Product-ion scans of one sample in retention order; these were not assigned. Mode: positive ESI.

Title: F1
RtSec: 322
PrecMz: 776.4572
mz: [484.2810,180.1014,485.2839,359.1964,181.1064,360.1990,303.1697,305.1881,486.2866,306.1880,359.1412]
abundance: [1000,865,363,234,117,72,71,71,53,40,22]

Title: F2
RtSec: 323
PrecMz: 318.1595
mz: [180.1018,242.0688,224.0593,206.0491,181.1054,120.0775,138.0904,121.0886,222.0418,243.0707,207.0530,240.0543,210.0402]
abundance: [1000,435,387,214,152,71,64,59,51,51,50,50,35]

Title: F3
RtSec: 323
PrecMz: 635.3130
mz: [367.1546,349.1447,510.2269,456.2195,635.3099,180.1013,368.1581,331.1327,511.2320,350.1470,385.1443,403.1530,457.2114,379.1505,361.1413,345.1474,224.0586,347.1287,351.1470,272.0858,242.0685,386.1453,633.2938]
abundance: [1000,491,458,305,297,251,230,149,147,90,87,83,73,62,43,39,36,36,34,30,30,29,28]

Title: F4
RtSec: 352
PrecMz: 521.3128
mz: [229.1336,230.1391,180.1012,449.2585,468.2729,201.1337,519.3271,431.2488,467.2675]
abundance: [1000,154,134,134,106,74,64,59,46]

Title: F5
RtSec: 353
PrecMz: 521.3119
mz: [229.1344,230.1359,180.1033,519.3320,467.2678,201.1382,449.2616,468.2720]
abundance: [1000,155,151,88,84,77,66,47]

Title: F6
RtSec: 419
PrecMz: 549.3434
mz: [257.1650,258.1678,180.1007,229.1701,259.1682]
abundance: [1000,187,139,36,20]

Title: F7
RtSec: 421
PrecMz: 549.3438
mz: [257.1648,258.1661,180.1017,449.2536,546.4930,229.1700,525.2702,489.2048,259.1658,431.2497]
abundance: [1000,220,116,96,83,59,59,49,46,43]

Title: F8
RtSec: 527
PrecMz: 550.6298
mz: [550.6282,298.3577]
abundance: [1000,39]

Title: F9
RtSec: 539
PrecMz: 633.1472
mz: [633.1517,355.0680,285.0135]
abundance: [1000,57,53]

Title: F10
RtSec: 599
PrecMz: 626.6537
mz: [623.0331,624.0355,541.0103,190.9020,625.0367,395.9690,542.0122,456.9890,559.0186,539.9948,415.9743,478.0002,622.0336,394.9734,393.9691,455.9873,414.9705,477.0028,478.9932,560.0165]
abundance: [1000,835,132,104,93,53,42,39,38,38,35,35,33,30,30,29,27,26,25,23]

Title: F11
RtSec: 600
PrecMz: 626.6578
mz: [623.0319,624.0337,541.0082,559.0186,625.0358,190.9008,542.0108,478.9857,476.9965,622.0306,394.9746,456.9898,393.9749,415.9623,414.9612,475.9996,352.9607,416.9713]
abundance: [1000,639,120,87,83,69,52,41,41,40,31,30,29,27,25,24,23,21]

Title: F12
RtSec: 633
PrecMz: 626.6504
mz: [623.0311,624.0341,541.0041,542.0072,625.0327,559.0157,477.9934,456.9910,478.9973,622.0291,560.0184,415.9725,476.9966,190.9009,413.9779,394.9758,540.0032,414.9783,351.9607,393.9706,289.9424,329.9543,395.9778]
abundance: [1000,803,133,74,74,66,64,62,53,52,48,48,43,43,39,37,36,35,29,27,23,23,22]

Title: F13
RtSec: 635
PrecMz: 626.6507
mz: [623.0330,624.0329,541.0069,625.0343,190.9022,478.9911,542.0110,560.0204,622.0343,393.9713,415.9729,540.0070,395.9683,559.0186,456.9821,477.9914,477.0000,558.0201,479.9987,414.9828,455.9859,269.9389,475.9941,413.9829,291.9405,331.9533,332.9602]
abundance: [1000,705,121,99,68,59,56,53,52,47,45,40,38,38,35,34,32,30,28,27,26,25,24,24,24,23,22]

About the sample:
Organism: Homo sapiens
MS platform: impact
Clinical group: Crohn's disease
Material: feces
Treatment: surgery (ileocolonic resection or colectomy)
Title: SEED Grants - IBD Fecal
Accession: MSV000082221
